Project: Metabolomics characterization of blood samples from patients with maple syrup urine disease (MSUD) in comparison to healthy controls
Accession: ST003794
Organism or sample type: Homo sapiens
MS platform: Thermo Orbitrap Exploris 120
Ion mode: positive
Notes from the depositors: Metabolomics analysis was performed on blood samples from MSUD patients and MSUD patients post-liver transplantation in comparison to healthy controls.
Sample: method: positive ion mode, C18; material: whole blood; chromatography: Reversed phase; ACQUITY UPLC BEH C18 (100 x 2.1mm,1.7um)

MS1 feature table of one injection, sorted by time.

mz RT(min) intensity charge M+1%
387.2342 6.00 2.4e6 - -
500.3782 6.00 1.9e6 - -
311.1820 6.00 1.2e6 - -
278.2472 6.00 9.8e5 - -
211.1802 6.01 3.3e6 - -
104.0625 6.01 1.5e6 - -
207.0987 6.01 1.3e6 - -
244.1363 6.01 9.9e5 - -
406.3519 6.02 3.3e6 - -
242.2111 6.02 1.9e6 - -
83.0494 6.02 1.4e6 - -
91.0546 6.03 1.1e7 - -
398.1643 6.03 9.4e6 2 70
474.2843 6.03 6.5e6 1 38
225.5914 6.03 5.8e6 2 46
281.1013 6.03 5.8e6 - -
165.5629 6.03 5.2e6 2 36
246.1047 6.03 5.1e6 2 45
93.0703 6.03 4.8e6 - -
234.5969 6.03 4.5e6 2 35
466.2216 6.03 4.2e6 - -
790.3784 6.03 4.0e6 - -
488.2989 6.03 3.9e6 - -
119.0493 6.03 3.3e6 - -
255.6201 6.03 3.2e6 - -
95.0494 6.03 3.1e6 - -
214.0835 6.03 2.8e6 - -
147.0652 6.03 2.4e6 - -
145.0496 6.03 2.3e6 - -
228.2683 6.03 1.9e6 - -
163.1116 6.03 1.8e6 - -
206.0770 6.03 1.8e6 - -
430.2216 6.03 1.6e6 - -
255.1098 6.03 1.5e6 - -
651.4277 6.03 1.4e6 - -
193.1586 6.03 1.1e6 - -
233.1646 6.03 9.7e5 - -
263.0915 6.03 9.5e5 - -
118.0653 6.04 1.2e7 - -
369.1689 6.04 6.9e6 1 26
272.2579 6.04 6.3e6 1 25
445.1256 6.04 5.3e6 1 45
415.3087 6.04 4.3e6 - -
111.0443 6.04 2.2e6 - -
472.1444 6.04 2.1e6 - -
646.4726 6.04 2.0e6 - -
249.1126 6.04 2.0e6 - -
129.0547 6.04 1.9e6 - -
527.2855 6.04 1.6e6 - -
85.0289 6.04 1.6e6 - -
419.2259 6.04 1.5e6 - -
505.1827 6.04 1.4e6 - -
79.0421 6.04 1.3e6 - -
467.1208 6.04 1.2e6 - -
329.1925 6.04 1.0e6 - -
163.0724 6.04 7.9e5 - -
158.1538 6.04 1.2e7 1 17
140.0554 6.04 3.4e6 - -
215.1575 6.04 3.0e6 - -
226.1224 6.04 1.8e6 - -
334.2943 6.04 1.3e6 - -
441.0680 6.04 1.2e6 - -
300.2894 6.04 1.1e6 - -
202.6595 6.04 1.1e6 - -
563.3757 6.04 1.1e6 - -
290.2685 6.05 8.1e6 1 28
327.1409 6.05 7.6e6 1 20
270.3151 6.05 3.4e6 - -
214.2527 6.05 2.9e6 - -
421.3165 6.05 2.4e6 - -
152.0389 6.05 2.1e6 - -
186.2216 6.05 1.9e6 - -
348.2377 6.05 1.5e6 - -
436.3161 6.05 1.2e6 - -
130.0652 6.05 1.1e6 - -
463.3634 6.06 1.0e7 1 21
477.3429 6.06 6.7e6 1 25
83.0609 6.06 5.7e6 - -
305.1587 6.06 4.2e6 - -
414.2146 6.06 3.0e6 - -
350.2533 6.06 2.0e6 - -
98.9846 6.06 1.6e6 - -
322.1857 6.06 1.5e6 - -
329.0048 6.06 1.2e6 - -
131.0855 6.06 1.1e6 - -
410.3110 6.06 7.8e5 - -
286.3099 6.07 3.0e6 - -
81.0534 6.07 2.4e6 - -
212.2372 6.07 1.5e6 - -
327.0077 6.07 1.3e6 - -
244.2631 6.07 6.8e6 1 23
85.1016 6.07 3.8e6 - -
94.0655 6.07 1.5e6 - -
370.2946 6.08 3.3e6 - -
412.1802 6.08 2.1e6 - -
286.2736 6.08 1.5e6 - -
97.1015 6.08 1.2e6 - -
483.1855 6.09 1.4e7 1 38
516.3291 6.09 8.3e6 1 30
446.2529 6.09 7.9e6 1 35
295.1171 6.09 6.3e6 - -
115.0544 6.09 4.2e6 - -
248.6123 6.09 4.2e6 - -
103.0545 6.09 3.7e6 - -
260.1204 6.09 3.6e6 - -
357.2671 6.09 2.0e6 - -
95.0494 6.09 1.9e6 - -
223.1538 6.09 1.8e6 - -
269.1717 6.09 1.8e6 - -
502.3154 6.10 1.4e7 1 36
426.1956 6.10 1.2e7 2 69
219.0939 6.10 1.0e7 2 35
846.4420 6.10 1.0e7 1 55
239.6070 6.10 7.7e6 2 36
851.3978 6.10 7.3e6 1 51
397.2003 6.10 6.3e6 1 29
117.0701 6.10 5.6e6 - -
473.1569 6.10 4.7e6 1 37
104.0625 6.10 4.6e6 - -
177.1273 6.10 3.4e6 - -
867.3723 6.10 3.4e6 1 41
133.0647 6.10 3.4e6 - -
228.0991 6.10 2.7e6 - -
260.6218 6.10 2.1e6 - -
263.1275 6.10 2.0e6 - -
172.5707 6.10 1.9e6 - -
103.8010 6.10 1.8e6 - -
299.1485 6.10 1.8e6 - -
500.1755 6.10 1.7e6 - -
458.2527 6.10 1.6e6 - -
112.0182 6.10 1.3e6 - -
555.3169 6.10 1.2e6 - -
132.0808 6.10 1.2e6 - -
494.2525 6.11 7.6e6 1 37
390.3572 6.11 7.5e6 1 27
84.0953 6.11 4.3e6 - -
495.1524 6.11 4.1e6 - -
269.6358 6.11 2.4e6 - -
531.2729 6.11 2.1e6 - -
277.1066 6.11 1.5e6 - -
255.5820 6.11 1.3e6 - -
279.1224 6.11 1.3e6 - -
303.0560 6.11 1.1e6 - -
103.1120 6.11 1.0e7 - -
182.0091 6.11 4.2e6 - -
79.0759 6.11 2.9e6 - -
283.1511 6.11 2.2e6 - -
111.0205 6.11 2.1e6 - -
511.1259 6.11 1.4e6 - -
505.1068 6.11 1.3e6 - -
533.2144 6.11 1.2e6 - -
497.1494 6.11 1.1e6 - -
145.1011 6.11 1.0e6 - -
130.0499 6.11 1.0e6 - -
296.1206 6.11 9.9e5 - -
133.1012 6.11 9.5e5 - -
476.2631 6.11 9.3e5 - -
447.2918 6.12 5.5e6 1 32
387.2343 6.12 2.7e6 - -
311.1823 6.12 2.5e6 - -
329.1927 6.12 2.3e6 - -
207.0988 6.12 1.9e6 - -
473.2633 6.13 1.6e6 - -
253.1405 6.13 1.5e6 - -
341.2625 6.13 8.4e5 - -
258.2788 6.14 4.9e6 - -
94.5473 6.14 2.3e6 - -
476.3143 6.14 2.1e6 - -
495.3461 6.14 1.8e6 - -
85.0876 6.14 1.1e6 - -
509.2337 6.14 1.0e6 - -
108.0810 6.14 8.8e5 - -
123.0554 6.14 8.2e5 - -
241.1729 6.14 8.8e6 1 12
451.2749 6.14 5.4e6 1 31
395.3087 6.14 3.3e6 - -
493.2594 6.14 3.1e6 - -
260.1674 6.14 2.8e6 - -
341.2771 6.14 1.7e6 - -
581.0880 6.14 1.6e6 - -
396.3114 6.14 1.5e6 - -
113.1075 6.14 1.2e6 - -
268.2632 6.14 1.1e6 - -
156.0387 6.14 8.5e5 - -
110.0203 6.15 5.4e6 - -
416.3361 6.15 2.3e6 - -
170.0963 6.15 1.4e6 - -
279.1014 6.15 1.3e6 - -
113.9639 6.15 1.2e6 - -
396.3253 6.15 1.0e6 - -
150.1124 6.16 3.1e6 - -
172.9563 6.16 2.3e6 - -
456.3240 6.16 9.5e5 - -
240.2683 6.16 8.7e5 - -
448.3411 6.17 7.3e6 1 20
369.3472 6.17 2.5e6 - -
354.3360 6.17 1.5e6 - -
272.2945 6.17 1.4e6 - -
387.2711 6.17 8.9e5 - -
424.3414 6.18 1.3e7 1 28
457.2761 6.18 5.8e6 1 34
474.3569 6.18 5.8e6 1 35
386.3259 6.18 5.6e6 1 26
452.3209 6.18 3.6e6 - -
442.3520 6.18 2.6e6 - -
385.2554 6.18 2.3e6 - -
355.2446 6.18 7.0e6 - -
327.2134 6.18 6.7e6 - -
418.3885 6.18 5.2e6 1 22
239.1612 6.18 4.8e6 - -
151.0725 6.18 4.0e6 - -
357.2589 6.18 3.1e6 - -
195.0985 6.18 2.9e6 - -
266.2838 6.18 2.7e6 - -
445.3124 6.18 2.6e6 - -
294.2422 6.18 2.6e6 - -
225.1456 6.18 1.9e6 - -
181.1195 6.18 1.3e6 - -
223.1300 6.18 1.2e6 - -
264.2683 6.18 9.8e5 - -
358.3675 6.18 9.5e5 - -
299.1749 6.18 9.0e5 - -
167.1042 6.18 8.9e5 - -
300.2893 6.19 1.4e7 1 19
412.3414 6.19 6.1e6 1 26
415.3043 6.19 5.6e6 1 34
433.1770 6.19 2.3e6 - -
154.9901 6.19 1.5e6 - -
714.4933 6.19 1.3e6 - -
304.2608 6.19 1.1e6 - -
252.2682 6.19 1.0e6 - -
270.2424 6.19 9.3e5 - -
182.9850 6.20 4.5e6 - -
186.1851 6.20 4.5e6 - -
281.2947 6.20 1.8e6 - -
197.0371 6.20 1.7e6 - -
89.5072 6.20 1.3e6 - -
522.3549 6.20 1.1e6 - -
277.2157 6.20 9.3e5 - -
342.3724 6.21 4.1e6 - -
281.1645 6.21 3.9e6 1 17
85.0783 6.21 2.2e6 - -
328.3207 6.21 1.2e6 - -
105.0426 6.21 7.9e5 - -
475.3235 6.21 4.5e6 1 28
341.2682 6.21 2.3e6 - -
422.3234 6.21 2.2e6 - -
752.5143 6.21 1.2e6 - -
270.3149 6.21 1.0e6 - -
316.2243 6.21 8.7e5 - -
106.0865 6.21 7.7e5 - -
708.4882 6.22 2.4e6 - -
357.2240 6.22 2.1e6 - -
367.2839 6.22 1.3e6 - -
476.3726 6.22 1.1e6 - -
281.1719 6.22 1.1e6 - -
351.2137 6.22 1.0e6 - -
323.2111 6.23 4.5e6 - -
84.0782 6.23 3.1e6 - -
664.4623 6.23 2.9e6 - -
444.3678 6.23 2.4e6 - -
424.2504 6.23 2.0e6 - -
408.2926 6.23 1.5e6 - -
360.3620 6.23 1.4e6 - -
713.4434 6.23 1.1e6 - -
438.2970 6.23 1.0e6 - -
336.2297 6.23 8.3e5 - -
83.0860 6.24 8.2e6 - -
134.0712 6.24 4.0e6 - -
500.2763 6.24 3.2e6 - -
268.2995 6.24 3.0e6 - -
620.4362 6.24 2.8e6 - -
286.3098 6.25 8.2e6 1 20
414.3569 6.25 6.9e6 1 25
399.1772 6.25 5.5e6 - -
576.4093 6.25 3.3e6 1 37
378.2480 6.25 2.8e6 - -
259.1529 6.25 1.9e6 - -
235.1690 6.25 9.5e5 - -
191.0700 6.25 5.8e6 - -
205.0857 6.25 4.2e6 - -
121.0285 6.25 2.8e6 - -
532.3828 6.25 2.5e6 - -
167.0337 6.25 2.3e6 - -
217.1047 6.25 1.5e6 - -
537.3385 6.25 1.4e6 - -
84.0871 6.25 1.4e6 - -
209.0806 6.26 1.1e7 1 12
317.1143 6.26 6.7e6 - -
428.3808 6.26 5.2e6 - -
746.5684 6.26 4.2e6 1 68
190.0496 6.26 2.5e6 - -
493.3122 6.26 2.5e6 - -
312.3256 6.26 1.8e6 - -
440.3725 6.26 1.6e6 - -
452.3721 6.26 1.4e6 - -
449.3422 6.26 9.8e5 - -
246.2296 6.26 9.5e5 - -
318.2397 6.27 1.0e7 1 23
402.3934 6.27 8.8e6 1 27
334.2138 6.27 2.6e6 - -
488.3574 6.27 2.4e6 - -
444.3311 6.27 1.5e6 - -
313.2367 6.27 1.3e6 - -
518.3225 6.27 1.3e6 - -
327.2314 6.27 1.2e6 - -
804.5526 6.27 1.1e6 - -
329.1662 6.27 1.0e6 - -
773.5865 6.27 9.1e5 - -
88.1277 6.27 7.9e5 - -
261.2208 6.28 3.6e6 - -
255.2427 6.28 2.6e6 - -
335.2185 6.28 2.6e6 - -
405.2602 6.28 2.0e6 - -
722.5044 6.28 1.8e6 - -
446.4200 6.28 1.8e6 - -
249.1569 6.28 1.5e6 - -
185.0807 6.28 1.3e6 - -
322.2729 6.28 1.1e6 - -
139.9878 6.28 1.0e6 - -
137.0960 6.28 1.0e6 - -
727.4584 6.28 9.4e5 - -
131.0855 6.28 8.4e5 - -
293.2084 6.28 7.6e5 - -
526.2920 6.29 7.7e6 1 29
548.2739 6.29 3.5e6 - -
678.4776 6.29 3.4e6 - -
385.2725 6.29 2.6e6 - -
98.5124 6.29 2.0e6 - -
282.2643 6.29 1.7e6 - -
463.2914 6.29 1.7e6 - -
129.0183 6.29 1.5e6 - -
268.2631 6.29 1.2e6 - -
766.5295 6.29 1.1e6 - -
331.2083 6.29 1.0e6 - -
706.5358 6.29 1.0e6 - -
456.3238 6.29 9.6e5 - -
312.3619 6.29 9.5e5 - -
130.0651 6.29 9.0e5 - -
441.1877 6.29 6.6e6 1 23
282.2602 6.29 2.7e6 - -
122.0966 6.29 1.9e6 - -
139.0025 6.29 1.7e6 - -
329.1579 6.29 1.7e6 - -
772.5836 6.29 1.5e6 - -
102.1081 6.29 1.5e6 - -
282.1881 6.29 1.3e6 - -
303.2314 6.29 1.0e6 - -
182.1538 6.29 8.0e5 - -
454.3880 6.30 5.0e6 1 33
226.2164 6.30 5.0e6 - -
634.4512 6.30 4.4e6 - -
361.2729 6.30 4.3e6 1 22
468.3076 6.30 4.3e6 - -
121.1012 6.30 3.6e6 - -
276.2317 6.30 3.1e6 - -
639.4067 6.30 2.2e6 - -
568.3384 6.30 2.2e6 - -
317.2103 6.30 1.9e6 - -
282.3666 6.30 1.7e6 - -
720.5525 6.30 1.6e6 - -
683.4325 6.30 1.5e6 - -
111.0078 6.30 1.2e6 - -
148.0967 6.30 1.1e6 - -
293.2836 6.30 1.1e6 - -
503.3167 6.30 7.9e5 - -
288.1986 6.31 7.2e6 1 16
452.2763 6.31 5.6e6 1 24
590.4251 6.31 5.3e6 1 33
544.3389 6.31 5.3e6 1 28
382.4398 6.31 4.6e6 - -
524.2737 6.31 4.3e6 - -
595.3805 6.31 2.8e6 - -
311.2576 6.31 2.7e6 - -
282.2971 6.31 2.6e6 - -
308.2942 6.31 2.2e6 - -
503.3538 6.31 1.8e6 - -
768.5507 6.31 1.4e6 - -
314.3411 6.31 1.3e6 - -
546.2563 6.31 8.4e5 - -
502.2919 6.32 1.2e7 1 28
517.3699 6.32 7.6e6 1 33
399.2707 6.32 5.8e6 - -
546.3992 6.32 4.6e6 1 32
163.0724 6.32 4.4e6 - -
551.3543 6.32 3.1e6 1 36
295.1874 6.32 2.2e6 - -
459.3283 6.32 1.8e6 - -
457.3121 6.32 1.7e6 - -
267.1560 6.32 1.5e6 - -
550.2890 6.32 1.4e6 - -
570.3542 6.32 1.3e6 - -
566.3207 6.32 1.3e6 - -
369.2601 6.32 9.5e6 1 19
298.2735 6.32 7.6e6 1 25
320.2554 6.32 7.3e6 1 24
487.3594 6.32 6.4e6 - -
237.1455 6.32 5.2e6 - -
516.3045 6.32 5.1e6 - -
427.3023 6.32 4.6e6 1 19
